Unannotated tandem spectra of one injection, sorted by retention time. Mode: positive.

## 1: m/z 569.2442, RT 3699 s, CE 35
180.9972, 6 | 275.2281, 4 | 277.1406, 4 | 317.2747, 5 | 403.2872, 11 | 405.3534, 8 | 421.2720, 100 | 422.2970, 11 | 439.0834, 20 | 475.3835, 6 | 493.2664, 8 | 551.2870, 68 | 552.2842, 6

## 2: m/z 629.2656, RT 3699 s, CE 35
463.2701, 27 | 464.2728, 15 | 481.2782, 100 | 482.3195, 56 | 499.1945, 61 | 500.2119, 26 | 553.3097, 18 | 554.4206, 12

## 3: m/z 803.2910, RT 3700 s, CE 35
579.2708, 10 | 597.2473, 4 | 655.3270, 100 | 656.3366, 24 | 673.2578, 50 | 674.3246, 11 | 727.2934, 10 | 785.3496, 6

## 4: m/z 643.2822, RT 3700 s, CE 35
333.2993, 12 | 463.2020, 37 | 477.3533, 12 | 481.2694, 33 | 494.3517, 11 | 495.3882, 100 | 513.2171, 54 | 567.3448, 33 | 611.4168, 7 | 624.3203, 4 | 625.3052, 15

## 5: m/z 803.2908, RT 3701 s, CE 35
579.3397, 12 | 597.3454, 4 | 654.5004, 25 | 655.3929, 100 | 672.4288, 14 | 673.3014, 41 | 727.2968, 10 | 785.3238, 5

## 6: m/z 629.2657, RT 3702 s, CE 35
463.3079, 27 | 481.2399, 100 | 498.4213, 7 | 499.2563, 46 | 553.2715, 20

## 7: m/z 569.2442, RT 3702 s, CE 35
181.0837, 6 | 273.2001, 6 | 275.2690, 7 | 277.2526, 5 | 317.2858, 8 | 403.3120, 17 | 405.3187, 12 | 421.2959, 47 | 439.1215, 9 | 475.3273, 11 | 493.2650, 5 | 551.2913, 100

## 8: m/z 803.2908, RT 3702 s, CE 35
579.2840, 9 | 597.3174, 4 | 655.3526, 100 | 656.3482, 17 | 673.2642, 49 | 674.2634, 9 | 727.2584, 10 | 785.3162, 6

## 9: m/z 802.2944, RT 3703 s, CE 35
578.3365, 8 | 579.3416, 5 | 654.2352, 100 | 655.3839, 23 | 671.3655, 17 | 672.3183, 38 | 673.3578, 9 | 726.1429, 11 | 784.3253, 6

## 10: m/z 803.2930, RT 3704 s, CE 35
579.3539, 13 | 597.3349, 5 | 654.5456, 28 | 655.3835, 100 | 672.4256, 13 | 673.3096, 44 | 727.3322, 10 | 785.3395, 6

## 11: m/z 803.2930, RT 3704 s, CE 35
579.3016, 10 | 597.3077, 4 | 655.3574, 100 | 656.3234, 14 | 673.2654, 48 | 674.2870, 7 | 727.2408, 9 | 785.3343, 5

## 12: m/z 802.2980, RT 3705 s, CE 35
578.3022, 9 | 579.3730, 6 | 596.2989, 4 | 653.5028, 15 | 654.3513, 100 | 655.4111, 25 | 671.4418, 17 | 672.2881, 42 | 673.2829, 12 | 726.2863, 10 | 784.4300, 7

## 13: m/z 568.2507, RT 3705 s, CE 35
257.0546, 10 | 275.1710, 7 | 341.2967, 8 | 369.2083, 19 | 387.2554, 37 | 402.3660, 7 | 403.1520, 5 | 405.1373, 4 | 419.2337, 5 | 420.3649, 6 | 437.2352, 37 | 438.0671, 4 | 491.2676, 11 | 521.6406, 9 | 531.4634, 5 | 549.3378, 100 | 550.3932, 38

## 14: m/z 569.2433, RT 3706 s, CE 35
181.0494, 7 | 235.1528, 5 | 273.2211, 8 | 275.2066, 9 | 277.2253, 6 | 317.2535, 11 | 403.2524, 24 | 405.2841, 16 | 420.8061, 7 | 421.4454, 20 | 439.1661, 5 | 475.3213, 14 | 551.1577, 100

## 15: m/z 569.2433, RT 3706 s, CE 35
181.0710, 5 | 183.0576, 5 | 275.1747, 9 | 277.2169, 10 | 319.3254, 8 | 403.2351, 5 | 404.2604, 10 | 405.2484, 21 | 406.2677, 5 | 407.2711, 14 | 421.4089, 6 | 422.4067, 13 | 423.3524, 23 | 441.1039, 5 | 476.5472, 5 | 477.3286, 14 | 552.4019, 38 | 553.3870, 100

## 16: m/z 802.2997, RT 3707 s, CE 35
578.3072, 8 | 579.3775, 5 | 596.3146, 4 | 653.3437, 10 | 654.3596, 100 | 655.3242, 25 | 671.4152, 16 | 672.3250, 44 | 673.3471, 12 | 726.2596, 11 | 784.3490, 7

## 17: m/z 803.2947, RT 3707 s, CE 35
580.3235, 10 | 581.2468, 9 | 598.2789, 5 | 655.5259, 29 | 656.3843, 100 | 657.3248, 78 | 673.4033, 13 | 674.3382, 52 | 675.2930, 38 | 728.2942, 11 | 729.2816, 8 | 786.3713, 7 | 787.4201, 6

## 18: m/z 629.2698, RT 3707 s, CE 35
463.2171, 30 | 480.5306, 11 | 481.3198, 100 | 499.1647, 54 | 553.4011, 20 | 611.3063, 4

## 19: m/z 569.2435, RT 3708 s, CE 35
181.0056, 8 | 235.1047, 6 | 241.2280, 5 | 273.1859, 11 | 275.1833, 12 | 277.2043, 6 | 317.3737, 12 | 403.2476, 28 | 405.3061, 18 | 420.6984, 6 | 421.3209, 25 | 439.2618, 4 | 475.2861, 19 | 507.4000, 5 | 533.2980, 4 | 550.5050, 18 | 551.3152, 100

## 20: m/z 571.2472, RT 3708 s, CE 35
181.0435, 5 | 183.0162, 4 | 275.1322, 9 | 277.1205, 13 | 318.3367, 5 | 319.3585, 7 | 403.2517, 6 | 404.2535, 10 | 405.2458, 22 | 406.2519, 8 | 407.3547, 16 | 421.2466, 4 | 422.3559, 13 | 423.3007, 22 | 441.2262, 4 | 476.3785, 6 | 477.3241, 15 | 535.3815, 4 | 552.3187, 36 | 553.2917, 100

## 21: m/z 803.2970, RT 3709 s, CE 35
580.3121, 10 | 581.3593, 8 | 598.3299, 4 | 655.5383, 32 | 656.3889, 100 | 657.3274, 88 | 673.4286, 14 | 674.3492, 59 | 675.2822, 41 | 728.3303, 10 | 729.3491, 9 | 786.3763, 7 | 787.4438, 7

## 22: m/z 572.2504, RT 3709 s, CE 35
183.0681, 6 | 275.2496, 8 | 276.1456, 5 | 277.1727, 8 | 278.2823, 7 | 319.2978, 6 | 404.4708, 6 | 405.3856, 12 | 406.2545, 17 | 407.3422, 10 | 408.3853, 15 | 423.3051, 13 | 424.3558, 19 | 477.3901, 6 | 478.3514, 10 | 552.7200, 11 | 553.3386, 44 | 554.3088, 100

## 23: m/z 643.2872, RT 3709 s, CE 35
333.2871, 7 | 462.8381, 6 | 463.4606, 22 | 477.3752, 6 | 481.3422, 17 | 494.4893, 13 | 495.3123, 100 | 512.4441, 6 | 513.2424, 41 | 567.3701, 24 | 611.3234, 4 | 625.3944, 10

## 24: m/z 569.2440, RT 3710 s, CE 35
181.0014, 7 | 235.0968, 5 | 241.1710, 4 | 273.1379, 8 | 275.1938, 10 | 277.1329, 5 | 317.2783, 10 | 403.2006, 25 | 405.2623, 17 | 421.1973, 25 | 475.2554, 14 | 551.1646, 100

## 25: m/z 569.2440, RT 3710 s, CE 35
181.0806, 5 | 183.0531, 4 | 274.2718, 4 | 275.1203, 9 | 277.1543, 10 | 317.2860, 4 | 319.3158, 8 | 403.3665, 5 | 404.3106, 9 | 405.2924, 22 | 406.2964, 7 | 407.3824, 14 | 422.2459, 10 | 423.2095, 22 | 441.2257, 4 | 477.3237, 16 | 551.5688, 4 | 552.3398, 28 | 553.3686, 100

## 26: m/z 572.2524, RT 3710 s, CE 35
183.0957, 4 | 275.1832, 6 | 277.1194, 9 | 319.2211, 5 | 405.2855, 15 | 406.3755, 6 | 407.3091, 10 | 423.2845, 18 | 424.2805, 4 | 441.1816, 4 | 477.2262, 12 | 553.2888, 100 | 554.3667, 19

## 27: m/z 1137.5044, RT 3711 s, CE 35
550.2847, 32 | 568.1671, 100 | 569.2513, 39 | 671.0935, 33 | 683.3954, 12 | 1007.7666, 23

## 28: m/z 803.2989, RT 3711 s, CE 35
580.3021, 9 | 581.3087, 7 | 598.3104, 5 | 655.5085, 27 | 656.4006, 100 | 657.3257, 53 | 673.4474, 15 | 674.3344, 55 | 675.3039, 29 | 728.3301, 12 | 729.2990, 6 | 786.3475, 7 | 787.4361, 5

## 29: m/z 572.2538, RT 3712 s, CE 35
275.1622, 6 | 277.1514, 8 | 319.2979, 6 | 404.4550, 5 | 405.2822, 14 | 406.2512, 5 | 407.2836, 11 | 422.4497, 4 | 423.2885, 18 | 477.3163, 11 | 553.2632, 100 | 554.3373, 17

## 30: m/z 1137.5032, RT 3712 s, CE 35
568.0100, 100 | 568.9451, 85 | 715.3260, 23 | 1120.5177, 29

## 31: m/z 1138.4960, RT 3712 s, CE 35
439.4230, 5 | 551.3646, 14 | 568.5450, 5 | 569.2596, 100 | 827.5387, 4 | 980.8584, 6 | 1118.9032, 5

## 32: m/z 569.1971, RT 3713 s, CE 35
181.0738, 8 | 235.1139, 6 | 241.1508, 5 | 273.2509, 8 | 275.2388, 11 | 277.1003, 5 | 317.3270, 11 | 403.3240, 22 | 405.2961, 16 | 421.3010, 23 | 475.3902, 14 | 551.1492, 100

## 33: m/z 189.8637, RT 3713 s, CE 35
94.9598, 11 | 106.9496, 8 | 110.9167, 9 | 119.0754, 31 | 128.0516, 39 | 129.0375, 100 | 132.8772, 25 | 134.0535, 39 | 142.9410, 47 | 146.0447, 12 | 147.1054, 35 | 161.1875, 24 | 171.0784, 28 | 172.2709, 7 | 181.0214, 10

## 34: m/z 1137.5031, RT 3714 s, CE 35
825.2546, 68 | 1007.3418, 100

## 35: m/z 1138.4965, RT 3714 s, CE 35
403.3344, 4 | 405.4465, 5 | 551.3264, 12 | 569.2503, 100 | 570.4695, 9

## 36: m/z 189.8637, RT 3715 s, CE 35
128.0129, 16 | 128.9222, 100 | 133.9884, 21 | 142.9997, 23 | 145.8655, 11 | 146.9963, 21 | 148.1631, 20 | 157.0716, 14 | 169.2811, 33 | 171.1483, 26

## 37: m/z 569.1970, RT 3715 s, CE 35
181.0212, 8 | 235.0650, 6 | 273.1890, 9 | 275.1550, 11 | 277.1830, 6 | 317.1953, 12 | 403.2762, 23 | 405.2735, 16 | 421.1450, 26 | 475.3102, 14 | 551.1440, 100

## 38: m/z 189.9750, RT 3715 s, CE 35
119.2027, 33 | 127.9821, 25 | 129.6569, 23 | 148.1822, 20 | 154.1473, 38 | 161.2413, 20 | 171.0900, 43 | 171.9505, 100

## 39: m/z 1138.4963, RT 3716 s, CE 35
551.2359, 12 | 569.2330, 100 | 570.1711, 7 | 1007.3793, 6

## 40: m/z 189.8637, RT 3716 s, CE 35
104.8660, 13 | 117.1903, 22 | 128.9715, 100 | 134.2206, 12 | 142.9302, 22 | 146.9347, 50 | 148.0460, 20 | 154.9548, 21 | 170.9424, 11 | 171.7207, 13

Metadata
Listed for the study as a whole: Petroselinum crispum, blank sample
MS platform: LTQ-FT (Thermo Fisher Scientific)
Run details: cultivar: Paramount; organism: Petroselinum crispum; treatment: cultivation shelf grown, 15N labeled
Dataset: LC-MS analysis of parsley
Accession: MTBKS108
